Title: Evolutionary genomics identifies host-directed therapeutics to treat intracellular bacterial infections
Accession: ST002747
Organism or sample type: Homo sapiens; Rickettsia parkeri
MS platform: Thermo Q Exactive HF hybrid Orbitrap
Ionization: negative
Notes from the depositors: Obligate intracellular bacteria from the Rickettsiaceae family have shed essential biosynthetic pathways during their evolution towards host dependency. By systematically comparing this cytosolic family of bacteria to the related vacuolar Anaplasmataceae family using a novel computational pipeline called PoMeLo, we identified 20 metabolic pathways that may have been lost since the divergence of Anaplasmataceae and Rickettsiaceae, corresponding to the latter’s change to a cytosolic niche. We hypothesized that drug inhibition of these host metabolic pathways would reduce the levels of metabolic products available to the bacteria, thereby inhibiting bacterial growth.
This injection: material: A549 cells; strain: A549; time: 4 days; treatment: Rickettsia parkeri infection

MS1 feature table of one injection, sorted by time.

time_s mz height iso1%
194 478.3304 5.7e5 23
195 446.3312 1.2e6 30
195 439.3220 6.0e5 27
195 596.3943 3.4e5 29
195 610.4097 3.3e5 51
195 636.4251 3.3e5 31
195 622.4099 1.8e5 55
196 368.2473 3.1e5 -
196 606.3788 5.6e5 39
196 373.2961 2.2e5 -
196 417.2772 1.9e5 -
196 970.1374 4.1e5 -
196 684.2935 3.5e5 39
197 524.1527 2.3e5 -
197 666.2524 2.6e5 -
197 297.2798 2.0e5 -
198 381.2290 4.3e5 29
198 441.2506 3.9e5 36
198 450.3209 2.6e5 -
198 427.2342 2.5e5 -
199 453.3225 1.0e6 29
199 443.2936 8.2e5 29
199 470.3124 2.5e5 -
199 389.2679 2.1e5 -
199 469.2661 2.0e5 24
199 453.3953 1.8e5 -
199 345.2800 4.3e5 33
199 901.5482 4.4e5 49
200 383.2958 1.7e6 22
200 355.3219 4.5e5 21
200 899.5042 3.0e5 -
201 498.3627 2.9e5 44
201 734.2915 2.7e5 -
202 381.3376 4.2e5 -
203 674.4971 2.1e5 -
203 534.3569 1.3e6 33
203 415.2833 6.7e5 39
203 984.1526 6.3e5 31
203 665.5580 4.9e5 48
203 763.4567 3.1e5 51
